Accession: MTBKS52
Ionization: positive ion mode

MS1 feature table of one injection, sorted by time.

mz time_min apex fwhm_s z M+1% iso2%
262.855 0.05 7.1e0 5 - - -
263.866 0.05 5.1e0 5 - - -
258.892 0.06 1.2e1 3 - - -
135.951 0.07 1.1e1 3 - - -
303.880 0.08 6.1e0 4 - - -
246.859 0.08 3.0e0 5 - - -
128.030 0.09 3.0e0 6 - - -
303.880 0.11 6.1e0 4 - - -
281.050 0.13 6.1e0 6 - - -
114.970 0.14 1.7e1 3 - - -
163.942 0.14 7.1e0 6 - - -
149.962 0.14 5.1e0 4 - - -
130.007 0.14 4.1e0 4 - - -
100.509 0.15 4.1e0 5 - - -
186.960 0.16 3.2e1 8 - - -
258.886 0.16 1.4e1 5 - - -
140.984 0.17 4.1e0 3 - - -
142.962 0.18 1.5e1 6 - - -
111.985 0.19 3.0e0 7 - - -
141.004 0.19 3.0e0 4 - - -
125.967 0.19 3.0e0 4 - - -
124.961 0.21 3.0e0 6 - - -
114.977 0.22 6.1e0 6 - - -
154.974 0.24 5.1e0 4 - - -
145.928 0.25 2.1e1 4 - - -
101.963 0.25 5.1e0 11 - - -
139.965 0.27 1.6e1 6 - - -
143.958 0.28 2.4e1 15 - - -
117.937 0.28 1.8e1 11 - - -
159.964 0.30 1.4e1 4 - - -
102.093 0.30 3.0e0 4 - - -
158.008 0.31 9.1e0 11 - - -
118.945 0.31 6.1e0 3 - - -
106.994 0.31 5.1e0 6 - - -
128.036 0.31 4.1e0 7 - - -
236.946 0.32 7.1e0 5 - - -
117.956 0.34 7.4e0 4 - - -
117.933 0.36 1.4e1 5 - - -
159.984 0.36 3.5e0 3 - - -
262.862 0.36 7.1e0 6 - - -
139.968 0.38 1.2e1 3 - - -
111.018 0.38 5.1e0 6 - - -
129.951 0.38 4.1e0 4 - - -
142.966 0.39 1.9e1 6 - - -
143.957 0.41 2.3e1 16 - - -
158.003 0.41 1.2e1 9 - - -
115.966 0.41 7.1e0 5 - - -
145.931 0.44 2.8e1 7 - - -
156.962 0.45 8.1e0 3 - - -
263.854 0.46 5.1e0 5 - - -
106.990 0.46 5.1e0 3 - - -
135.947 0.47 1.4e1 7 - - -
107.949 0.47 5.2e0 4 - - -
158.008 0.48 1.0e1 6 - - -
151.070 0.48 2.0e0 4 - - -
114.076 0.49 7.1e0 3 - - -
112.957 0.50 1.2e1 5 - - -
195.911 0.50 5.1e0 6 - - -
153.955 0.52 5.1e0 3 - - -
128.951 0.52 3.4e1 5 - - -
117.937 0.52 2.1e1 5 - - -
145.928 0.52 1.9e1 5 - - -
118.943 0.53 8.5e0 3 - - -
163.937 0.54 7.1e0 4 - - -
158.000 0.55 1.3e1 3 - - -
151.944 0.55 5.1e0 3 - - -
195.911 0.56 5.1e0 6 - - -
125.965 0.56 2.0e0 4 - - -
186.957 0.57 2.8e1 10 - - -
145.935 0.57 2.4e1 11 - - -
143.959 0.57 2.3e1 4 - - -
158.005 0.57 1.5e1 5 - - -
106.992 0.58 3.0e0 4 - - -
131.925 0.59 3.0e0 3 - - -
159.963 0.61 9.4e0 4 - - -
128.955 0.62 3.3e1 4 - - -
114.968 0.62 1.1e1 6 - - -
118.949 0.62 5.9e0 5 - - -
156.961 0.62 5.1e0 2 - - -
151.954 0.62 4.1e0 4 - - -
126.950 0.63 5.1e0 3 - - -
453.762 0.63 2.0e0 4 - - -
139.965 0.63 1.6e1 4 - - -
142.965 0.63 1.5e1 6 - - -
128.951 0.65 3.2e1 2 - - -
107.958 0.65 7.1e0 4 - - -
154.957 0.65 3.0e0 4 - - -
143.962 0.66 1.8e1 2 - - -
146.165 0.68 3.2e1 4 - - -
757.840 0.70 2.4e1 3 - - -
115.992 0.70 2.2e1 4 - - -
726.872 0.70 1.8e1 3 - - -
446.825 0.71 3.3e1 4 - - -
785.808 0.71 2.8e1 3 - - -
585.879 0.71 2.5e1 3 - - -
110.683 0.71 2.4e1 3 - - -
105.003 0.71 2.2e1 4 - - -
110.319 0.71 1.9e1 3 - - -
102.023 0.71 1.2e1 3 - - -
485.845 0.71 1.2e1 4 - - -
